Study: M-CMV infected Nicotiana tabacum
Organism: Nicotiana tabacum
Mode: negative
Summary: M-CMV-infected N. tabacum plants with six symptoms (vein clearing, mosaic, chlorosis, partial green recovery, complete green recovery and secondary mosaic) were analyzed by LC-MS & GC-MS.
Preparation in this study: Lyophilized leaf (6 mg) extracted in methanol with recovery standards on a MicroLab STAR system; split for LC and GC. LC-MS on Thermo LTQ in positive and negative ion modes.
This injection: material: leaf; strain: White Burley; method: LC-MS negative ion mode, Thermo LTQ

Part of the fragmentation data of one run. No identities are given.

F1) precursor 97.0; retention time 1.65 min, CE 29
mass:
52.8 96.7
Relative intensity:
2 100

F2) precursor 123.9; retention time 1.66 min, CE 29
mass:
61.6 79.5 104.9 123.8
Relative intensity:
100 73 5 20

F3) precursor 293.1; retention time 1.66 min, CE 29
mass:
84.9 88.8 100.8 112.9 118.9 130.9 131.9 138.9 142.9 160.8 173.0 249.1
Relative intensity:
2 2 5 6 4 100 5 4 3 3 7 4

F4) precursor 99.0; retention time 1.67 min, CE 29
mass:
54.7 98.7
Relative intensity:
4 100

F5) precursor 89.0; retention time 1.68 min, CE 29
mass:
87.9 88.8
Relative intensity:
12 100

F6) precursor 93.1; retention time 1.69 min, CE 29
mass:
60.7 92.9
Relative intensity:
2 100

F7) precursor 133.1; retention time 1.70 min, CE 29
mass:
115.0 133.0
Relative intensity:
1 100

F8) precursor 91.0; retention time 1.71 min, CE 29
mass:
72.9 90.6
Relative intensity:
1 100

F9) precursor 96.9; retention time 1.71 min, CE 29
mass:
52.6 96.8
Relative intensity:
2 100

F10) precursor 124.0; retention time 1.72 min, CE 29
mass:
61.7 79.6 91.7 103.8 105.0 123.9
Relative intensity:
100 77 2 3 4 14

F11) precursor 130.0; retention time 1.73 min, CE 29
mass:
84.8 100.9 113.0 129.9
Relative intensity:
2 1 1 100

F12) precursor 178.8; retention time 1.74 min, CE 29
mass:
88.9 117.0 118.9 130.9 132.9 133.9 134.8 142.8 148.8 160.9 163.9 179.1
Relative intensity:
9 3 7 2 7 5 100 11 3 34 2 3

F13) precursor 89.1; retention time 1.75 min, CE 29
mass:
87.8 88.7
Relative intensity:
11 100

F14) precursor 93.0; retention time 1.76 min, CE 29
mass:
73.9 90.0 92.7
Relative intensity:
1 1 100

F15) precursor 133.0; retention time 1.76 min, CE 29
mass:
114.8 132.9
Relative intensity:
1 100

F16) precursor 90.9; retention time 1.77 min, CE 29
mass:
76.0 90.7
Relative intensity:
1 100

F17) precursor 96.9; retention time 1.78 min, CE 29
mass:
52.8 96.7
Relative intensity:
3 100

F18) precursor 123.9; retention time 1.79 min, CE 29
mass:
61.6 78.6 79.6 91.9 104.8 123.8
Relative intensity:
100 5 70 3 6 16

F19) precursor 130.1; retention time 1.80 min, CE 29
mass:
58.9 83.9 84.8 100.9 103.0 110.9 111.9 112.9 129.8
Relative intensity:
1 1 1 1 1 1 1 2 100

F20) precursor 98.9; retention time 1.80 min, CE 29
mass:
54.7 98.8
Relative intensity:
4 100

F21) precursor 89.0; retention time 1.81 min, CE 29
mass:
87.9 88.9
Relative intensity:
13 100

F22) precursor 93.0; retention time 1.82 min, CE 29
mass:
91.6 92.7
Relative intensity:
20 100

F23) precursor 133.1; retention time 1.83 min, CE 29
mass:
114.8 132.9
Relative intensity:
1 100

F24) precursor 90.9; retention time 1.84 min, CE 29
mass:
89.8 90.8
Relative intensity:
15 100

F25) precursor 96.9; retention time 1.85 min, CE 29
mass:
52.7 96.8
Relative intensity:
3 100

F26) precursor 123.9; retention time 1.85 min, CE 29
mass:
61.7 79.2 79.9 104.8 123.7
Relative intensity:
100 26 52 8 15

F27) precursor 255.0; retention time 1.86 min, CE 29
mass:
132.9 155.0 156.8 167.0 168.1 170.9 172.7 184.1 193.1 197.1 211.1 211.9 215.0 222.3 225.0 225.8 227.0 231.9 232.5 236.3 237.2 238.1 239.0 241.0 241.7 243.0 246.3 255.2
Relative intensity:
4 2 2 5 3 3 3 2 2 2 24 8 2 2 3 3 2 17 6 3 27 8 3 20 9 3 5 100

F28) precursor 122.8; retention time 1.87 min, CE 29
mass:
59.8 61.9 77.8 105.1 122.9
Relative intensity:
3 2 9 2 100

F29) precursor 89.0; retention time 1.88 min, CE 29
mass:
88.0 88.9
Relative intensity:
16 100

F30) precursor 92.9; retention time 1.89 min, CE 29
mass:
91.8 92.8
Relative intensity:
27 100

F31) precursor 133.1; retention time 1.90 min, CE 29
mass:
114.9 132.9
Relative intensity:
1 100

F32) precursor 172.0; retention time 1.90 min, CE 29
mass:
72.8 153.0 154.0 172.0
Relative intensity:
3 40 100 88

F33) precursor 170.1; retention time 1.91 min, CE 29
mass:
71.8 151.9 153.0 154.1 169.9
Relative intensity:
3 43 100 4 32

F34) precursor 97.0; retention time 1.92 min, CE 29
mass:
52.7 96.8
Relative intensity:
2 100

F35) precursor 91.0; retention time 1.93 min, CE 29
mass:
76.0 90.8
Relative intensity:
1 100

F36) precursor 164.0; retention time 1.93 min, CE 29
mass:
71.7 146.9 164.0
Relative intensity:
2 85 100

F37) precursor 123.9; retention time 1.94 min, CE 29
mass:
61.7 78.5 79.7 103.8 104.9 123.8
Relative intensity:
100 3 73 3 4 16

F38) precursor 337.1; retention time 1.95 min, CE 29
mass:
163.0 190.9
Relative intensity:
7 100

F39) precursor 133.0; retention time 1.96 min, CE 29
mass:
114.9 132.9
Relative intensity:
1 100

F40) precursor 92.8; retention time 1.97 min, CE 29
mass:
61.9 73.0 74.1 90.8 92.7
Relative intensity:
1 1 1 1 100

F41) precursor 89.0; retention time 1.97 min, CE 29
mass:
88.2 88.9
Relative intensity:
50 100

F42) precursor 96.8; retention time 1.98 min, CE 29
mass:
52.7 96.8
Relative intensity:
3 100

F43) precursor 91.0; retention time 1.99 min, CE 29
mass:
75.9 90.7
Relative intensity:
1 100

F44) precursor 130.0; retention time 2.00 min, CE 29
mass:
56.8 84.7 111.0 112.9 129.9
Relative intensity:
1 2 1 1 100

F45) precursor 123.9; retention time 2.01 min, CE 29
mass:
61.7 78.9 79.7 104.9 123.9
Relative intensity:
100 11 68 6 19

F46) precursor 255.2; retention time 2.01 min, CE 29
mass:
100.8 132.9 138.1 140.0 153.1 170.2 171.1 180.7 192.0 193.1 197.0 209.9 211.1 212.2 225.0 226.1 226.9 228.3 229.0 232.2 237.2 238.1 239.5 240.8 241.5 242.3 245.7 255.3
Relative intensity:
4 3 3 3 3 4 7 6 11 4 4 4 24 3 9 13 4 5 8 7 33 10 11 15 9 5 17 100

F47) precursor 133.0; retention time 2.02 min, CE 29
mass:
74.0 74.9 85.9 87.9 97.0 102.0 104.0 105.0 132.8
Relative intensity:
1 1 1 1 1 1 1 1 100

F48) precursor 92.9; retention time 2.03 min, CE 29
mass:
73.0 92.9
Relative intensity:
1 100

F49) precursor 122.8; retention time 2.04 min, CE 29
mass:
77.8 103.8 122.9
Relative intensity:
6 3 100

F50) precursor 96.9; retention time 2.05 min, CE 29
mass:
52.7 96.8
Relative intensity:
3 100

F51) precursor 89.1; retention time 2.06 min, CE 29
mass:
87.8 88.8
Relative intensity:
9 100
